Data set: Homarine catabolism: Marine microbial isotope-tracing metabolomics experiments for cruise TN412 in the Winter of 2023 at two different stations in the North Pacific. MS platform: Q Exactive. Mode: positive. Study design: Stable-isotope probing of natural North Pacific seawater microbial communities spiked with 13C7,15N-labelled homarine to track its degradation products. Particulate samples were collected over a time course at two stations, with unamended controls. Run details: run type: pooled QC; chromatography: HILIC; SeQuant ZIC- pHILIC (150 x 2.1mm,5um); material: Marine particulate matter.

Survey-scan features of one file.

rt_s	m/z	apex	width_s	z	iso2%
1143	257.933	1.3e6	12	-	-
1147	82.538	3.1e5	28	-	-
1165	175.119	1.3e6	27	-	-
1177	83.061	3.8e5	22	1	-
1181	75.056	4.0e5	154	-	-
1181	104.071	3.4e5	249	-	-
1254	95.050	3.3e5	21	-	-
1260	367.094	4.9e5	55	1	-
1264	95.050	3.0e5	10	-	-
1265	60.045	3.1e5	28	-	-
1276	95.050	3.2e5	13	-	-
1281	82.538	3.3e5	44	-	-
1307	95.050	2.9e5	13	-	-
1313	60.045	3.1e5	31	-	-
1326	95.050	3.1e5	10	-	-
1330	60.045	3.4e5	32	-	-
1333	95.050	3.1e5	6	-	-
1342	95.050	3.0e5	6	-	-
1351	296.046	3.6e5	454	-	-
1361	60.045	3.2e5	9	-	-
1362	82.538	3.0e5	42	-	-
1365	75.056	4.3e5	80	-	-
1368	95.050	3.7e5	14	-	-
1375	95.050	3.5e5	4	-	-
1376	118.087	3.5e5	74	-	-
1386	124.044	4.1e5	567	-	-
1391	84.012	3.3e5	116	-	-
1393	85.077	3.7e5	4	-	-
1393	75.056	3.2e5	14	-	-
1394	95.086	3.9e5	40	-	-
1395	101.026	3.2e5	16	-	-
1396	118.035	3.7e5	20	-	-
1399	166.046	5.2e5	109	-	-
1403	125.038	1.5e6	566	-	-
1406	118.035	3.9e5	15	-	-
1412	98.072	3.4e5	22	-	-
1422	118.035	4.4e5	13	-	-
1424	98.072	3.8e5	7	-	-
1424	119.082	3.0e5	8	-	-
1431	83.015	3.0e5	63	-	-
1433	118.035	5.2e5	8	-	-
1435	123.041	1.0e7	569	1	-
1435	141.051	2.9e6	562	1	14
1435	155.982	4.1e5	448	-	-
1437	158.015	4.4e5	114	-	-
1438	118.035	5.2e5	7	-	-
1438	101.026	4.1e5	71	-	-
1439	82.014	2.0e6	241	-	-
1439	84.012	3.3e5	20	-	-
1447	98.072	3.9e5	4	1	-
1455	100.025	3.1e6	111	-	-
1455	82.538	6.9e5	108	-	-
1455	102.022	4.9e5	111	-	-
1455	116.002	2.9e5	76	-	-
1458	118.035	5.5e5	6	-	-
1458	142.052	3.6e5	555	-	-
1458	97.992	2.1e6	555	-	-
1458	118.065	1.9e6	716	-	-
1458	84.012	3.2e5	25	-	-
1459	74.097	5.4e5	24	-	-
1460	141.000	9.5e5	107	-	-
1461	118.035	5.3e5	5	-	-
1464	101.071	7.4e5	27	-	-
1465	98.072	5.6e5	9	-	-
1465	87.092	3.3e5	9	-	-
1467	61.040	7.8e5	254	-	-
1470	118.035	4.9e5	8	-	-
1471	94.046	6.1e5	29	-	-
1482	87.092	5.6e5	6	-	-
1483	85.077	2.1e6	25	-	-
1483	126.103	3.9e5	34	1	-
1484	103.087	1.1e6	14	1	-
1484	87.056	3.0e5	35	-	-
1485	96.958	3.7e5	20	-	-
1488	122.007	1.2e6	19	1	16
1492	120.973	1.3e6	15	-	-
1493	186.944	2.9e6	12	1	16
1493	252.917	3.8e5	10	-	-
1493	202.922	1.0e6	12	-	-
1493	162.929	6.7e5	14	-	-
1493	308.886	3.8e5	9	-	-
1494	226.937	2.2e6	10	1	16
1494	292.908	2.1e6	9	1	13
1494	358.880	1.4e6	8	1	36
1494	398.873	7.0e5	7	1	16
1494	234.077	3.2e5	14	-	-
1495	592.829	7.8e5	6	-	-
1495	464.845	6.8e5	7	1	36
1495	268.893	6.1e5	11	-	-
1496	128.954	1.8e8	7	1	1
1496	234.918	4.1e7	6	1	1
1496	274.910	2.8e7	6	1	2
1496	168.946	2.1e7	6	-	-
1496	62.982	1.8e7	8	-	-
1496	340.882	1.1e7	6	1	2
1496	318.900	8.2e6	6	-	-
1496	296.918	6.2e6	6	1	2
1496	380.875	5.4e6	6	-	-
1496	380.900	4.1e6	6	-	-
1496	402.883	3.8e6	6	-	-
1496	446.847	3.4e6	6	-	-
1496	526.884	3.4e6	6	1	4
1496	548.866	3.1e6	6	1	-
1496	464.883	3.1e6	6	1	-
1496	424.865	3.0e6	6	-	-
1496	486.865	2.9e6	6	-	-
1496	632.848	2.7e6	6	-	-
1496	252.928	2.4e6	6	-	-
1496	212.936	2.2e6	6	-	-
1496	208.939	1.9e6	6	-	-
1496	570.847	1.8e6	6	-	-
1496	716.830	1.6e6	6	-	-
1496	486.840	1.5e6	5	-	-
1496	236.072	1.5e6	8	-	-
1496	358.919	1.5e6	6	-	-
1496	610.866	1.5e6	5	-	-
1496	654.830	1.4e6	6	-	-
1496	694.848	1.3e6	6	-	-
1496	552.811	1.3e6	6	-	-
1496	508.847	1.2e6	6	-	-
1496	800.813	1.1e6	6	-	-
1496	358.893	9.4e5	6	-	-
1496	738.812	8.6e5	6	-	-
1496	778.831	7.7e5	6	-	-
1496	674.839	7.7e5	6	-	-
1496	590.857	7.6e5	6	-	-
1496	601.847	7.6e5	6	-	-
1496	314.903	7.4e5	6	-	-
1496	676.812	7.3e5	5	-	-
1496	442.901	6.6e5	6	-	-
1496	559.857	6.5e5	6	-	-
1496	643.838	6.5e5	5	-	-
1496	758.822	6.4e5	5	-	-
1496	530.831	6.0e5	6	-	-
1496	614.812	5.6e5	5	-	-
1496	727.821	5.3e5	5	-	-
1496	621.856	5.2e5	6	-	-
1496	822.794	4.9e5	6	-	-
1496	579.866	4.9e5	5	-	-
1496	685.830	4.9e5	6	-	-
1496	64.017	4.3e5	7	-	-
1496	592.803	4.3e5	5	-	-
1496	769.812	4.3e5	4	-	-
1496	884.795	4.1e5	6	-	-
1496	517.865	4.0e5	5	-	-
1496	528.855	4.0e5	5	-	-
1496	663.848	3.9e5	6	-	-
1496	696.820	3.6e5	5	-	-
1496	705.840	3.4e5	6	-	-
1496	497.856	3.4e5	6	-	-
1496	539.847	3.3e5	7	-	-
1496	393.864	3.3e5	6	-	-
1496	354.896	3.3e5	7	-	-
1496	537.875	3.1e5	5	-	-
1497	658.775	4.4e5	5	-	-
1497	413.874	3.5e5	3	-	-
